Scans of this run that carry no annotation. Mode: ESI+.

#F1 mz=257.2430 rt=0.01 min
mz 103.076 intens 6, mz 107.086 intens 7, mz 113.134 intens 7, mz 117.086 intens 8, mz 121.100 intens 6, mz 125.092 intens 7, mz 143.109 intens 6, mz 153.058 intens 6, mz 163.076 intens 16, mz 164.085 intens 8, mz 173.992 intens 6, mz 174.136 intens 8, mz 200.199 intens 6, mz 215.190 intens 6, mz 237.222 intens 11, mz 241.111 intens 6, mz 254.943 intens 6, mz 257.246 intens 100

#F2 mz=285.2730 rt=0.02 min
mz 97.064 intens 54, mz 99.989 intens 52, mz 137.129 intens 57, mz 149.131 intens 57, mz 150.138 intens 48, mz 183.216 intens 48, mz 195.177 intens 59, mz 198.047 intens 48, mz 201.187 intens 67, mz 209.193 intens 52, mz 227.203 intens 52, mz 229.213 intens 50, mz 238.114 intens 48, mz 265.092 intens 61, mz 265.254 intens 54, mz 267.269 intens 54, mz 269.206 intens 70, mz 283.258 intens 100

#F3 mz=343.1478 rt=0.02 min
mz 105.033 intens 27, mz 106.038 intens 4, mz 159.983 intens 3, mz 163.075 intens 100, mz 164.078 intens 14, mz 165.082 intens 10, mz 221.057 intens 3, mz 276.199 intens 3, mz 301.136 intens 3, mz 322.906 intens 3

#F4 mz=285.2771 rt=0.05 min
mz 93.069 intens 6, mz 97.101 intens 6, mz 128.984 intens 6, mz 139.108 intens 6, mz 143.107 intens 6, mz 153.125 intens 6, mz 163.076 intens 6, mz 173.151 intens 7, mz 177.142 intens 6, mz 203.181 intens 6, mz 225.113 intens 6, mz 235.239 intens 6, mz 254.147 intens 6, mz 265.247 intens 9, mz 269.200 intens 7, mz 270.133 intens 6, mz 283.265 intens 6, mz 285.277 intens 100

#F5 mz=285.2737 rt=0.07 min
mz 97.107 intens 63, mz 113.136 intens 61, mz 129.097 intens 52, mz 139.110 intens 98, mz 153.100 intens 57, mz 159.134 intens 50, mz 167.143 intens 74, mz 182.880 intens 52, mz 187.125 intens 59, mz 215.196 intens 100, mz 219.196 intens 85, mz 247.237 intens 78, mz 249.183 intens 50, mz 250.078 intens 52, mz 265.250 intens 74, mz 267.119 intens 61, mz 267.194 intens 59, mz 283.144 intens 67

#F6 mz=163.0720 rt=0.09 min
mz 97.029 intens 7, mz 104.955 intens 8, mz 105.033 intens 44, mz 106.034 intens 12, mz 107.084 intens 10, mz 117.052 intens 9, mz 119.087 intens 9, mz 121.971 intens 10, mz 125.058 intens 11, mz 138.984 intens 8, mz 143.995 intens 15, mz 144.925 intens 9, mz 146.993 intens 7, mz 163.073 intens 100

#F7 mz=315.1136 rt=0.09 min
mz 105.032 intens 23, mz 106.040 intens 5, mz 132.101 intens 4, mz 149.059 intens 100, mz 150.062 intens 15, mz 151.064 intens 4, mz 183.065 intens 3, mz 221.001 intens 4, mz 233.066 intens 4, mz 272.258 intens 3, mz 273.263 intens 3, mz 278.179 intens 3, mz 281.241 intens 5, mz 290.915 intens 3, mz 299.045 intens 3, mz 303.227 intens 4

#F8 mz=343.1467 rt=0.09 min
mz 105.034 intens 44, mz 106.035 intens 6, mz 163.074 intens 100, mz 164.078 intens 13, mz 205.056 intens 4, mz 210.091 intens 4, mz 236.879 intens 3, mz 263.912 intens 3, mz 295.990 intens 3, mz 297.877 intens 3, mz 321.162 intens 3

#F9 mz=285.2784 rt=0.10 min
mz 110.997 intens 3, mz 121.102 intens 3, mz 139.111 intens 5, mz 150.128 intens 3, mz 153.140 intens 3, mz 157.129 intens 4, mz 163.071 intens 5, mz 167.181 intens 3, mz 187.978 intens 3, mz 202.866 intens 3, mz 215.195 intens 4, mz 223.089 intens 4, mz 243.228 intens 7, mz 266.256 intens 5, mz 271.219 intens 4, mz 283.155 intens 8, mz 283.257 intens 3, mz 285.277 intens 100

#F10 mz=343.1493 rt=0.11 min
mz 105.033 intens 27, mz 106.036 intens 5, mz 163.074 intens 100, mz 164.080 intens 11, mz 171.036 intens 3, mz 251.167 intens 3, mz 264.019 intens 4, mz 281.121 intens 4, mz 301.136 intens 3, mz 319.866 intens 3, mz 320.165 intens 3, mz 323.233 intens 2, mz 325.315 intens 3, mz 327.258 intens 3, mz 340.290 intens 3

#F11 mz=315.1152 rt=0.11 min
mz 105.033 intens 39, mz 106.035 intens 8, mz 149.059 intens 100, mz 149.086 intens 2, mz 150.063 intens 13, mz 163.144 intens 4, mz 177.090 intens 4, mz 222.054 intens 3, mz 229.188 intens 3, mz 265.176 intens 4, mz 313.274 intens 3

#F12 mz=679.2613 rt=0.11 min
mz 237.776 intens 6, mz 252.081 intens 5, mz 335.215 intens 5, mz 337.105 intens 74, mz 337.157 intens 4, mz 338.108 intens 14, mz 355.110 intens 4, mz 365.134 intens 100, mz 366.135 intens 44, mz 367.136 intens 9, mz 391.874 intens 5, mz 403.925 intens 5, mz 439.207 intens 5, mz 484.930 intens 4, mz 533.991 intens 4, mz 576.140 intens 5, mz 609.086 intens 5, mz 613.855 intens 4

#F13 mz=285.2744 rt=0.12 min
mz 102.057 intens 4, mz 109.101 intens 4, mz 121.100 intens 4, mz 125.095 intens 6, mz 139.108 intens 6, mz 149.131 intens 3, mz 153.128 intens 5, mz 173.154 intens 4, mz 191.179 intens 4, mz 195.173 intens 4, mz 213.093 intens 3, mz 217.184 intens 4, mz 229.203 intens 3, mz 237.216 intens 4, mz 256.087 intens 4, mz 265.249 intens 8, mz 270.248 intens 4, mz 285.278 intens 100

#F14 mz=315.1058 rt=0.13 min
mz 105.033 intens 21, mz 106.037 intens 4, mz 123.978 intens 3, mz 148.084 intens 4, mz 149.059 intens 100, mz 150.064 intens 13, mz 151.136 intens 3, mz 175.113 intens 4, mz 177.090 intens 5, mz 192.905 intens 3, mz 271.861 intens 3, mz 276.041 intens 3, mz 313.177 intens 3, mz 313.306 intens 3

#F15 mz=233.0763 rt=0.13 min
mz 105.032 intens 14, mz 117.935 intens 7, mz 118.941 intens 8, mz 128.955 intens 8, mz 154.998 intens 8, mz 160.988 intens 16, mz 173.025 intens 7, mz 187.958 intens 7, mz 191.057 intens 10, mz 195.062 intens 8, mz 195.907 intens 6, mz 198.134 intens 8, mz 201.137 intens 7, mz 209.069 intens 8, mz 215.010 intens 7, mz 215.202 intens 9, mz 217.108 intens 7, mz 233.077 intens 100

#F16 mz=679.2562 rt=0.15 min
mz 236.952 intens 4, mz 241.130 intens 4, mz 243.095 intens 7, mz 337.104 intens 56, mz 338.106 intens 13, mz 355.751 intens 4, mz 365.134 intens 100, mz 366.135 intens 19, mz 367.141 intens 6, mz 375.217 intens 4, mz 415.049 intens 4, mz 521.749 intens 4, mz 538.886 intens 4, mz 570.826 intens 4, mz 613.697 intens 4, mz 621.236 intens 5, mz 636.001 intens 4

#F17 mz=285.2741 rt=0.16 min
mz 103.076 intens 2, mz 110.109 intens 2, mz 130.123 intens 2, mz 135.095 intens 2, mz 135.125 intens 2, mz 149.134 intens 2, mz 163.075 intens 4, mz 167.145 intens 3, mz 181.154 intens 3, mz 187.173 intens 3, mz 191.180 intens 2, mz 225.116 intens 3, mz 247.242 intens 3, mz 248.189 intens 2, mz 251.060 intens 3, mz 265.249 intens 7, mz 283.156 intens 2, mz 285.278 intens 100

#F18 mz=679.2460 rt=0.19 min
mz 163.078 intens 4, mz 282.984 intens 5, mz 285.068 intens 5, mz 295.002 intens 5, mz 320.969 intens 5, mz 333.063 intens 4, mz 337.101 intens 77, mz 337.746 intens 4, mz 338.105 intens 13, mz 339.121 intens 11, mz 346.002 intens 5, mz 347.987 intens 6, mz 365.134 intens 100, mz 366.136 intens 21, mz 367.138 intens 10, mz 532.082 intens 5, mz 553.985 intens 5, mz 636.488 intens 5

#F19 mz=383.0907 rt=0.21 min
mz 105.032 intens 7, mz 149.058 intens 13, mz 198.972 intens 5, mz 214.916 intens 12, mz 216.949 intens 9, mz 232.927 intens 6, mz 279.217 intens 6, mz 313.202 intens 12, mz 328.889 intens 6, mz 331.216 intens 11, mz 332.223 intens 7, mz 333.247 intens 12, mz 349.231 intens 6, mz 359.206 intens 6, mz 361.245 intens 6, mz 362.237 intens 6, mz 364.916 intens 6, mz 381.110 intens 100

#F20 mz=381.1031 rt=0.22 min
mz 130.084 intens 19, mz 166.162 intens 21, mz 170.029 intens 23, mz 175.122 intens 19, mz 176.123 intens 21, mz 200.014 intens 20, mz 200.043 intens 20, mz 203.051 intens 100, mz 215.994 intens 21, mz 261.988 intens 20, mz 265.994 intens 19, mz 276.086 intens 19, mz 283.072 intens 21, mz 298.007 intens 20, mz 299.034 intens 19, mz 351.010 intens 24, mz 356.285 intens 21, mz 364.069 intens 20

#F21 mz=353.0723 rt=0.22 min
mz 98.973 intens 92, mz 131.998 intens 56, mz 158.996 intens 85, mz 171.036 intens 67, mz 188.042 intens 100, mz 189.016 intens 73, mz 191.016 intens 54, mz 203.054 intens 88, mz 223.994 intens 56, mz 229.011 intens 56, mz 232.054 intens 54, mz 236.069 intens 54, mz 240.995 intens 54, mz 272.997 intens 54, mz 281.068 intens 56, mz 292.117 intens 73, mz 314.728 intens 62, mz 318.017 intens 56

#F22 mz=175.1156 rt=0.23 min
mz 96.043 intens 3, mz 110.008 intens 4, mz 112.004 intens 3, mz 113.069 intens 15, mz 114.054 intens 4, mz 115.084 intens 3, mz 116.069 intens 10, mz 128.017 intens 4, mz 130.099 intens 5, mz 133.099 intens 3, mz 143.019 intens 3, mz 144.015 intens 4, mz 158.032 intens 5, mz 158.093 intens 6, mz 159.077 intens 100, mz 160.081 intens 5, mz 164.019 intens 3, mz 175.119 intens 95

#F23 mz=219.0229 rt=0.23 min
mz 86.001 intens 1, mz 98.973 intens 1, mz 112.016 intens 1, mz 113.986 intens 2, mz 124.990 intens 1, mz 159.009 intens 1, mz 161.996 intens 2, mz 177.021 intens 3, mz 183.049 intens 2, mz 191.036 intens 4, mz 195.054 intens 1, mz 200.043 intens 12, mz 201.007 intens 1, mz 201.050 intens 2, mz 203.053 intens 2, mz 209.049 intens 2, mz 217.109 intens 1, mz 219.026 intens 100

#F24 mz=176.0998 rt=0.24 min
mz 98.977 intens 2, mz 113.070 intens 15, mz 114.055 intens 2, mz 115.088 intens 6, mz 116.070 intens 7, mz 118.086 intens 3, mz 130.096 intens 3, mz 131.080 intens 2, mz 133.099 intens 2, mz 141.074 intens 2, mz 158.092 intens 6, mz 159.076 intens 100, mz 160.079 intens 6, mz 176.103 intens 34

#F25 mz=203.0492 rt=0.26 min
mz 105.010 intens 2, mz 116.030 intens 1, mz 117.063 intens 1, mz 118.064 intens 7, mz 118.087 intens 2, mz 130.065 intens 3, mz 143.072 intens 3, mz 144.078 intens 3, mz 146.058 intens 6, mz 149.034 intens 2, mz 153.093 intens 1, mz 159.995 intens 2, mz 161.034 intens 3, mz 183.045 intens 2, mz 186.093 intens 2, mz 188.070 intens 20, mz 196.074 intens 2, mz 203.052 intens 100

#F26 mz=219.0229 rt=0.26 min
mz 94.075 intens 6, mz 98.973 intens 6, mz 102.055 intens 5, mz 118.091 intens 4, mz 121.033 intens 4, mz 123.119 intens 5, mz 128.985 intens 5, mz 147.113 intens 5, mz 156.099 intens 4, mz 158.097 intens 4, mz 161.033 intens 8, mz 173.127 intens 8, mz 176.118 intens 8, mz 196.085 intens 5, mz 200.045 intens 5, mz 203.059 intens 8, mz 217.102 intens 28, mz 219.027 intens 100

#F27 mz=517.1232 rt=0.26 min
mz 98.973 intens 1, mz 113.070 intens 1, mz 132.103 intens 1, mz 174.001 intens 1, mz 181.959 intens 1, mz 188.068 intens 1, mz 226.078 intens 1, mz 265.146 intens 2, mz 325.079 intens 1, mz 335.095 intens 1, mz 336.067 intens 1, mz 339.059 intens 1, mz 381.107 intens 2, mz 382.113 intens 1, mz 514.240 intens 1, mz 514.273 intens 1, mz 515.168 intens 8, mz 517.130 intens 100

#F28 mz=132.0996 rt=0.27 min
mz 84.043 intens 2, mz 97.991 intens 2, mz 101.053 intens 2, mz 103.056 intens 5, mz 111.027 intens 2, mz 112.086 intens 13, mz 112.992 intens 2, mz 113.062 intens 2, mz 115.086 intens 2, mz 116.034 intens 3, mz 116.070 intens 7, mz 120.039 intens 3, mz 122.060 intens 2, mz 123.035 intens 3, mz 130.049 intens 22, mz 130.096 intens 13, mz 130.121 intens 4, mz 132.101 intens 100

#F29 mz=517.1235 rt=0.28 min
mz 110.073 intens 4, mz 113.069 intens 6, mz 159.077 intens 10, mz 174.007 intens 5, mz 176.101 intens 8, mz 188.069 intens 4, mz 212.991 intens 4, mz 265.141 intens 4, mz 294.049 intens 4, mz 312.056 intens 4, mz 339.056 intens 4, mz 385.109 intens 3, mz 386.100 intens 3, mz 391.094 intens 4, mz 501.091 intens 4, mz 514.247 intens 3, mz 515.169 intens 12, mz 517.130 intens 100

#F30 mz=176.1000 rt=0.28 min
mz 113.071 intens 9, mz 114.054 intens 3, mz 115.087 intens 3, mz 116.069 intens 4, mz 130.097 intens 2, mz 133.097 intens 2, mz 141.089 intens 2, mz 159.075 intens 100, mz 160.078 intens 8, mz 164.033 intens 3, mz 176.102 intens 33

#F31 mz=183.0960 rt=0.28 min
mz 91.055 intens 7, mz 94.981 intens 4, mz 103.055 intens 6, mz 119.048 intens 25, mz 123.043 intens 21, mz 126.093 intens 4, mz 136.075 intens 40, mz 137.082 intens 5, mz 147.042 intens 10, mz 149.063 intens 5, mz 158.998 intens 8, mz 165.054 intens 61, mz 165.091 intens 15, mz 166.056 intens 12, mz 166.096 intens 7, mz 170.083 intens 4, mz 181.081 intens 24, mz 183.098 intens 100

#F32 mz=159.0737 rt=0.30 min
mz 95.038 intens 10, mz 95.082 intens 9, mz 97.063 intens 14, mz 111.081 intens 17, mz 113.070 intens 57, mz 113.091 intens 9, mz 114.052 intens 31, mz 122.060 intens 10, mz 128.024 intens 10, mz 140.028 intens 11, mz 140.050 intens 9, mz 141.048 intens 10, mz 141.091 intens 23, mz 148.031 intens 10, mz 149.037 intens 10, mz 157.081 intens 78, mz 157.104 intens 15, mz 159.076 intens 100

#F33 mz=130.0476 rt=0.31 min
mz 86.095 intens 1, mz 100.977 intens 1, mz 102.053 intens 1, mz 103.052 intens 2, mz 111.079 intens 1, mz 112.086 intens 15, mz 113.028 intens 1, mz 113.060 intens 1, mz 113.087 intens 1, mz 114.106 intens 1, mz 115.083 intens 1, mz 116.071 intens 1, mz 118.043 intens 1, mz 120.032 intens 1, mz 123.015 intens 1, mz 127.052 intens 1, mz 128.020 intens 1, mz 130.049 intens 100

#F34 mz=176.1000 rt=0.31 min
mz 113.070 intens 9, mz 114.055 intens 2, mz 116.069 intens 3, mz 130.096 intens 3, mz 133.096 intens 2, mz 141.091 intens 2, mz 158.090 intens 2, mz 159.076 intens 100, mz 160.078 intens 10, mz 176.102 intens 35

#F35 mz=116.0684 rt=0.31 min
mz 95.030 intens 3, mz 97.027 intens 3, mz 114.066 intens 3, mz 114.090 intens 7, mz 116.070 intens 100

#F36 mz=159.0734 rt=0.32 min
mz 95.086 intens 8, mz 100.074 intens 13, mz 110.070 intens 15, mz 111.018 intens 8, mz 113.070 intens 37, mz 115.084 intens 19, mz 117.989 intens 7, mz 129.005 intens 8, mz 131.082 intens 12, mz 135.047 intens 7, mz 138.058 intens 7, mz 139.073 intens 9, mz 140.025 intens 7, mz 141.090 intens 24, mz 148.053 intens 10, mz 157.081 intens 69, mz 157.140 intens 7, mz 159.076 intens 100

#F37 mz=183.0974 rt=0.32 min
mz 91.055 intens 7, mz 95.048 intens 17, mz 119.047 intens 19, mz 120.061 intens 8, mz 123.043 intens 21, mz 123.079 intens 12, mz 125.058 intens 16, mz 136.075 intens 64, mz 147.042 intens 11, mz 147.080 intens 8, mz 153.031 intens 7, mz 156.109 intens 8, mz 165.052 intens 54, mz 165.090 intens 21, mz 166.058 intens 14, mz 167.103 intens 10, mz 181.081 intens 13, mz 183.099 intens 100

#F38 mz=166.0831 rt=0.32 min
mz 103.053 intens 23, mz 105.033 intens 6, mz 106.036 intens 7, mz 114.040 intens 5, mz 120.080 intens 100, mz 121.083 intens 14, mz 125.061 intens 5, mz 125.983 intens 6, mz 129.007 intens 5, mz 132.035 intens 5, mz 132.060 intens 6, mz 134.018 intens 5, mz 143.043 intens 4, mz 147.082 intens 4, mz 149.059 intens 6, mz 164.072 intens 5, mz 164.103 intens 5, mz 166.084 intens 51

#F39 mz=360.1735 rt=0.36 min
mz 105.033 intens 25, mz 105.073 intens 2, mz 106.037 intens 3, mz 118.086 intens 2, mz 132.101 intens 3, mz 139.047 intens 3, mz 163.075 intens 100, mz 164.079 intens 11, mz 176.099 intens 2, mz 182.079 intens 6, mz 189.124 intens 2, mz 212.029 intens 2, mz 227.776 intens 2, mz 253.149 intens 3, mz 309.176 intens 2, mz 316.073 intens 2, mz 325.111 intens 3, mz 343.154 intens 5

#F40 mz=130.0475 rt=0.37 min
mz 102.057 intens 7, mz 105.082 intens 3, mz 110.069 intens 4, mz 112.085 intens 6, mz 113.060 intens 4, mz 114.100 intens 4, mz 118.045 intens 3, mz 127.036 intens 4, mz 130.049 intens 100

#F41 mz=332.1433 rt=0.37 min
mz 105.033 intens 30, mz 120.065 intens 3, mz 143.107 intens 3, mz 149.059 intens 100, mz 150.062 intens 16, mz 163.058 intens 4, mz 165.080 intens 3, mz 167.070 intens 5, mz 175.037 intens 3, mz 195.045 intens 3, mz 203.051 intens 6, mz 204.058 intens 3, mz 210.056 intens 4, mz 273.053 intens 3, mz 290.044 intens 3, mz 303.292 intens 3, mz 315.122 intens 6, mz 332.142 intens 3

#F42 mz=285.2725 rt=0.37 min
mz 79.097 intens 49, mz 106.048 intens 100, mz 108.055 intens 34, mz 120.052 intens 37, mz 125.043 intens 42, mz 130.049 intens 72, mz 139.051 intens 57, mz 146.998 intens 34, mz 152.057 intens 58, mz 153.130 intens 34, mz 157.083 intens 37, mz 163.065 intens 48, mz 177.095 intens 36, mz 185.094 intens 36, mz 191.062 intens 34, mz 251.157 intens 36, mz 283.109 intens 67, mz 283.136 intens 40

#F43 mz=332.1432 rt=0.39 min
mz 105.033 intens 20, mz 127.032 intens 3, mz 132.099 intens 5, mz 137.066 intens 3, mz 147.077 intens 4, mz 149.059 intens 100, mz 150.062 intens 19, mz 151.099 intens 4, mz 167.070 intens 6, mz 203.053 intens 9, mz 245.060 intens 4, mz 282.112 intens 3, mz 285.279 intens 5, mz 286.284 intens 5, mz 303.291 intens 4, mz 314.043 intens 3, mz 316.124 intens 6, mz 320.058 intens 4

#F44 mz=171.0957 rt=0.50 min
mz 111.008 intens 6, mz 111.048 intens 6, mz 125.095 intens 6, mz 128.982 intens 7, mz 140.041 intens 6, mz 141.057 intens 6, mz 148.976 intens 10, mz 151.037 intens 10, mz 151.073 intens 6, mz 153.092 intens 15, mz 155.106 intens 18, mz 156.017 intens 6, mz 159.036 intens 6, mz 160.013 intens 7, mz 169.049 intens 15, mz 169.080 intens 12, mz 169.140 intens 6, mz 171.098 intens 100

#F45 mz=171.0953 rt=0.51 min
mz 109.100 intens 10, mz 115.996 intens 8, mz 129.025 intens 8, mz 132.003 intens 16, mz 133.033 intens 9, mz 137.055 intens 9, mz 139.040 intens 9, mz 146.964 intens 9, mz 148.977 intens 9, mz 149.054 intens 9, mz 151.033 intens 8, mz 151.112 intens 9, mz 153.090 intens 10, mz 155.106 intens 12, mz 159.052 intens 9, mz 160.010 intens 8, mz 169.050 intens 16, mz 171.098 intens 100

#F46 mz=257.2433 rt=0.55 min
mz 105.035 intens 4, mz 131.107 intens 4, mz 135.118 intens 4, mz 139.110 intens 5, mz 143.035 intens 5, mz 167.138 intens 6, mz 177.058 intens 5, mz 198.081 intens 4, mz 213.932 intens 5, mz 215.202 intens 7, mz 215.967 intens 5, mz 222.149 intens 5, mz 238.224 intens 4, mz 239.130 intens 8, mz 240.138 intens 6, mz 245.076 intens 4, mz 245.157 intens 5, mz 257.245 intens 100

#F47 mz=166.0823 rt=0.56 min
mz 103.053 intens 21, mz 106.034 intens 6, mz 107.084 intens 7, mz 118.093 intens 6, mz 120.080 intens 100, mz 121.083 intens 11, mz 131.018 intens 8, mz 131.048 intens 11, mz 139.038 intens 6, mz 139.982 intens 6, mz 141.035 intens 8, mz 142.985 intens 6, mz 143.997 intens 6, mz 144.994 intens 6, mz 145.030 intens 14, mz 145.052 intens 8, mz 164.083 intens 8, mz 166.085 intens 47

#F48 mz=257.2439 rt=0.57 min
mz 91.058 intens 4, mz 103.072 intens 5, mz 107.084 intens 4, mz 108.049 intens 4, mz 111.115 intens 4, mz 131.102 intens 4, mz 135.117 intens 5, mz 145.071 intens 4, mz 153.129 intens 4, mz 163.075 intens 9, mz 173.154 intens 3, mz 177.161 intens 5, mz 183.065 intens 3, mz 195.054 intens 5, mz 231.061 intens 4, mz 233.984 intens 4, mz 235.007 intens 4, mz 257.246 intens 100

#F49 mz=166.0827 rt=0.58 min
mz 93.070 intens 7, mz 103.054 intens 34, mz 105.094 intens 8, mz 107.049 intens 9, mz 111.002 intens 8, mz 120.080 intens 100, mz 121.083 intens 12, mz 140.038 intens 8, mz 141.031 intens 8, mz 142.985 intens 8, mz 143.986 intens 8, mz 149.055 intens 16, mz 149.963 intens 12, mz 153.046 intens 7, mz 156.059 intens 8, mz 162.006 intens 7, mz 164.078 intens 17, mz 166.085 intens 58

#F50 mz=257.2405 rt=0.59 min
mz 105.033 intens 85, mz 111.079 intens 88, mz 117.088 intens 77, mz 136.934 intens 77, mz 137.061 intens 92, mz 163.078 intens 85, mz 163.144 intens 88, mz 181.155 intens 100, mz 187.166 intens 77, mz 191.179 intens 77, mz 208.986 intens 92, mz 219.212 intens 81, mz 222.111 intens 77, mz 223.128 intens 77, mz 229.050 intens 85, mz 240.127 intens 85, mz 254.997 intens 81, mz 255.078 intens 85

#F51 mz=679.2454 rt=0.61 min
mz 105.035 intens 5, mz 196.077 intens 6, mz 220.053 intens 6, mz 250.100 intens 5, mz 266.123 intens 6, mz 276.874 intens 5, mz 326.884 intens 5, mz 333.179 intens 5, mz 337.102 intens 69, mz 338.106 intens 14, mz 339.114 intens 6, mz 365.135 intens 100, mz 366.136 intens 21, mz 438.058 intens 7, mz 461.008 intens 6, mz 506.191 intens 7, mz 533.871 intens 5, mz 598.986 intens 5

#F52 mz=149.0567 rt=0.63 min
mz 105.034 intens 35, mz 106.036 intens 12, mz 115.081 intens 7, mz 117.097 intens 7, mz 121.028 intens 8, mz 123.083 intens 6, mz 128.948 intens 6, mz 130.007 intens 6, mz 130.034 intens 6, mz 130.050 intens 7, mz 132.005 intens 4, mz 135.051 intens 8, mz 136.033 intens 8, mz 147.037 intens 8, mz 147.055 intens 6, mz 149.059 intens 100

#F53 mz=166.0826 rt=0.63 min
mz 94.073 intens 4, mz 103.053 intens 14, mz 108.043 intens 4, mz 120.080 intens 100, mz 121.083 intens 11, mz 125.985 intens 7, mz 126.949 intens 4, mz 130.071 intens 4, mz 131.049 intens 7, mz 132.112 intens 4, mz 134.020 intens 4, mz 141.028 intens 3, mz 143.997 intens 4, mz 149.060 intens 5, mz 153.034 intens 5, mz 164.077 intens 10, mz 164.102 intens 4, mz 166.085 intens 42

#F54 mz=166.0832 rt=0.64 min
mz 103.053 intens 15, mz 105.032 intens 4, mz 107.049 intens 3, mz 108.942 intens 4, mz 120.080 intens 100, mz 121.083 intens 13, mz 130.963 intens 3, mz 131.054 intens 3, mz 136.051 intens 7, mz 143.031 intens 6, mz 146.945 intens 3, mz 148.065 intens 3, mz 149.059 intens 5, mz 149.090 intens 4, mz 151.033 intens 3, mz 156.049 intens 4, mz 164.076 intens 14, mz 166.086 intens 69

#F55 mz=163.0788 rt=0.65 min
mz 97.936 intens 17, mz 103.051 intens 16, mz 104.988 intens 18, mz 105.033 intens 100, mz 106.035 intens 31, mz 114.996 intens 17, mz 117.022 intens 21, mz 118.941 intens 21, mz 119.074 intens 19, mz 120.080 intens 71, mz 123.039 intens 17, mz 125.090 intens 16, mz 137.094 intens 21, mz 138.055 intens 16, mz 139.982 intens 18, mz 143.071 intens 17, mz 149.061 intens 21, mz 149.117 intens 29

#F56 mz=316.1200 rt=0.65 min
mz 105.033 intens 24, mz 106.038 intens 4, mz 127.079 intens 5, mz 134.110 intens 4, mz 143.109 intens 4, mz 149.059 intens 100, mz 150.062 intens 12, mz 153.090 intens 3, mz 187.076 intens 4, mz 190.969 intens 3, mz 192.044 intens 4, mz 193.013 intens 3, mz 211.130 intens 3, mz 255.022 intens 4, mz 293.893 intens 3, mz 297.181 intens 5, mz 313.987 intens 3, mz 314.167 intens 3

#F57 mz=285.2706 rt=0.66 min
mz 123.077 intens 51, mz 131.102 intens 60, mz 136.118 intens 56, mz 137.066 intens 51, mz 139.111 intens 67, mz 142.938 intens 58, mz 149.114 intens 53, mz 153.130 intens 51, mz 155.181 intens 91, mz 163.147 intens 80, mz 167.106 intens 53, mz 183.176 intens 58, mz 209.183 intens 76, mz 260.782 intens 60, mz 267.043 intens 56, mz 267.148 intens 62, mz 283.150 intens 100, mz 283.264 intens 71

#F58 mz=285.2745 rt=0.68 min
mz 93.069 intens 7, mz 110.074 intens 8, mz 129.087 intens 8, mz 143.109 intens 8, mz 149.134 intens 7, mz 157.086 intens 7, mz 163.081 intens 7, mz 176.086 intens 8, mz 183.100 intens 8, mz 219.025 intens 9, mz 229.146 intens 7, mz 229.223 intens 9, mz 238.034 intens 8, mz 267.132 intens 7, mz 268.264 intens 8, mz 276.163 intens 8, mz 283.149 intens 12, mz 285.278 intens 100

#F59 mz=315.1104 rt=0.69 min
mz 75.889 intens 4, mz 100.953 intens 3, mz 105.033 intens 34, mz 106.042 intens 4, mz 149.059 intens 100, mz 150.061 intens 13, mz 157.079 intens 6, mz 166.083 intens 7, mz 171.101 intens 3, mz 177.093 intens 10, mz 199.067 intens 4, mz 203.019 intens 4, mz 209.961 intens 3, mz 234.017 intens 3, mz 279.201 intens 4, mz 288.010 intens 4, mz 295.228 intens 4, mz 307.103 intens 4

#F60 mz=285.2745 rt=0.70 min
mz 103.076 intens 7, mz 104.081 intens 5, mz 105.067 intens 6, mz 118.965 intens 5, mz 171.141 intens 7, mz 173.151 intens 12, mz 177.161 intens 5, mz 181.171 intens 5, mz 205.084 intens 5, mz 224.094 intens 5, mz 226.982 intens 5, mz 245.222 intens 5, mz 247.242 intens 7, mz 252.167 intens 6, mz 257.186 intens 6, mz 263.099 intens 5, mz 283.150 intens 9, mz 285.277 intens 100

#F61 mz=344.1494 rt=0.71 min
mz 84.120 intens 4, mz 105.033 intens 60, mz 106.034 intens 7, mz 163.075 intens 100, mz 164.077 intens 17, mz 181.043 intens 4, mz 183.098 intens 5, mz 185.077 intens 4, mz 209.064 intens 5, mz 225.075 intens 4, mz 256.087 intens 4, mz 257.094 intens 4, mz 259.083 intens 5, mz 273.036 intens 4, mz 283.048 intens 5, mz 283.252 intens 4, mz 297.027 intens 4, mz 315.140 intens 4

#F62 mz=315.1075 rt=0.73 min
mz 91.051 intens 5, mz 105.033 intens 18, mz 128.892 intens 5, mz 149.060 intens 100, mz 150.024 intens 5, mz 150.064 intens 13, mz 151.065 intens 8, mz 157.082 intens 5, mz 182.082 intens 5, mz 191.106 intens 5, mz 270.137 intens 5, mz 276.094 intens 5, mz 281.248 intens 6, mz 286.039 intens 5, mz 295.224 intens 5, mz 299.124 intens 5, mz 299.266 intens 6, mz 313.314 intens 6

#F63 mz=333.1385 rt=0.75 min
mz 105.032 intens 19, mz 142.973 intens 4, mz 149.059 intens 100, mz 150.061 intens 13, mz 151.060 intens 4, mz 151.099 intens 12, mz 157.081 intens 5, mz 163.025 intens 4, mz 171.100 intens 8, mz 172.994 intens 4, mz 186.026 intens 4, mz 287.281 intens 4, mz 292.236 intens 4, mz 313.987 intens 4, mz 314.220 intens 4, mz 315.121 intens 11, mz 316.111 intens 4, mz 317.261 intens 4

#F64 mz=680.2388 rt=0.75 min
mz 177.171 intens 5, mz 208.030 intens 5, mz 219.128 intens 4, mz 269.895 intens 5, mz 296.917 intens 5, mz 337.102 intens 52, mz 337.142 intens 4, mz 338.105 intens 14, mz 339.105 intens 5, mz 365.062 intens 5, mz 365.135 intens 100, mz 366.141 intens 39, mz 367.141 intens 6, mz 401.058 intens 5, mz 437.176 intens 4, mz 613.448 intens 4, mz 619.023 intens 5, mz 677.335 intens 4

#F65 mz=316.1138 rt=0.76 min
mz 105.033 intens 16, mz 149.059 intens 100, mz 150.062 intens 22, mz 151.071 intens 2, mz 155.032 intens 2, mz 177.090 intens 3, mz 181.045 intens 2, mz 216.005 intens 2, mz 227.093 intens 2, mz 297.168 intens 2, mz 298.135 intens 2, mz 314.102 intens 2

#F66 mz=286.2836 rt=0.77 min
mz 117.090 intens 100, mz 137.134 intens 52, mz 151.961 intens 48, mz 159.049 intens 54, mz 173.010 intens 48, mz 177.169 intens 46, mz 195.169 intens 46, mz 205.195 intens 46, mz 227.221 intens 56, mz 229.002 intens 56, mz 229.213 intens 75, mz 233.097 intens 50, mz 257.977 intens 56, mz 260.991 intens 50, mz 262.013 intens 88, mz 265.251 intens 56, mz 283.201 intens 54, mz 284.156 intens 77

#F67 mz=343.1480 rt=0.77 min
mz 105.033 intens 40, mz 106.036 intens 8, mz 109.066 intens 4, mz 138.027 intens 3, mz 163.074 intens 100, mz 164.079 intens 12, mz 169.086 intens 4, mz 183.014 intens 4, mz 183.098 intens 3, mz 201.007 intens 3, mz 217.169 intens 5, mz 229.984 intens 4, mz 242.085 intens 3, mz 245.094 intens 3, mz 249.160 intens 4, mz 273.109 intens 3, mz 285.122 intens 3, mz 341.266 intens 5

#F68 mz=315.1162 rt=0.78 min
mz 105.033 intens 45, mz 106.036 intens 8, mz 123.112 intens 4, mz 149.060 intens 100, mz 150.063 intens 22, mz 158.007 intens 4, mz 177.092 intens 6, mz 183.100 intens 8, mz 200.016 intens 4, mz 209.086 intens 4, mz 212.017 intens 5, mz 223.170 intens 4, mz 225.092 intens 5, mz 227.022 intens 5, mz 246.057 intens 5, mz 267.045 intens 5, mz 313.128 intens 5, mz 313.269 intens 4

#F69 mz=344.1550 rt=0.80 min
mz 105.032 intens 32, mz 106.033 intens 4, mz 117.067 intens 4, mz 129.057 intens 3, mz 153.054 intens 7, mz 163.004 intens 3, mz 163.027 intens 4, mz 163.075 intens 100, mz 164.079 intens 17, mz 165.078 intens 4, mz 171.098 intens 4, mz 183.099 intens 3, mz 200.084 intens 4, mz 205.115 intens 3, mz 241.986 intens 4, mz 305.158 intens 4, mz 329.275 intens 4

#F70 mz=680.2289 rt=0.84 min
mz 111.016 intens 6, mz 153.024 intens 5, mz 208.076 intens 5, mz 218.987 intens 5, mz 219.069 intens 6, mz 337.104 intens 68, mz 338.103 intens 11, mz 339.118 intens 4, mz 355.193 intens 5, mz 365.135 intens 100, mz 366.139 intens 26, mz 367.135 intens 5, mz 368.133 intens 3, mz 399.053 intens 5, mz 485.110 intens 4, mz 580.481 intens 6

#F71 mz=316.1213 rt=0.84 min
mz 105.033 intens 24, mz 106.046 intens 3, mz 135.114 intens 3, mz 149.059 intens 100, mz 150.062 intens 27, mz 157.009 intens 4, mz 157.079 intens 4, mz 159.066 intens 3, mz 169.089 intens 4, mz 177.086 intens 3, mz 201.019 intens 3, mz 245.063 intens 3, mz 247.044 intens 4, mz 257.974 intens 4, mz 301.222 intens 3, mz 314.315 intens 4

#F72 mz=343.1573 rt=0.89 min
mz 93.069 intens 5, mz 105.033 intens 44, mz 106.038 intens 6, mz 119.011 intens 5, mz 126.142 intens 4, mz 162.999 intens 4, mz 163.074 intens 100, mz 164.077 intens 19, mz 185.078 intens 4, mz 214.037 intens 5, mz 261.020 intens 5, mz 263.054 intens 7, mz 279.022 intens 4, mz 303.005 intens 4, mz 340.687 intens 4, mz 341.038 intens 4

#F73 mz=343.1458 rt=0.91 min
mz 105.033 intens 44, mz 106.036 intens 14, mz 112.990 intens 5, mz 157.079 intens 6, mz 160.058 intens 5, mz 163.074 intens 100, mz 164.076 intens 17, mz 164.167 intens 5, mz 165.080 intens 5, mz 168.913 intens 6, mz 183.090 intens 6, mz 226.069 intens 6, mz 265.008 intens 6, mz 285.048 intens 6, mz 290.305 intens 4, mz 341.336 intens 6

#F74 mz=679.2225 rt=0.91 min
mz 216.075 intens 6, mz 327.049 intens 5, mz 337.102 intens 85, mz 338.109 intens 17, mz 339.108 intens 8, mz 361.002 intens 8, mz 364.189 intens 6, mz 365.135 intens 100, mz 366.134 intens 37, mz 367.138 intens 9, mz 478.803 intens 5, mz 634.142 intens 6

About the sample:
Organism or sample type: Homo sapiens
MS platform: maXis
Study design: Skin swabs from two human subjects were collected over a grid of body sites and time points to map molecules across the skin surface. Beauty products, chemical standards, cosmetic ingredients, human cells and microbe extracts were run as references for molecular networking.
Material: skin swab
Data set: Topobiographical molecular analysis of human skin
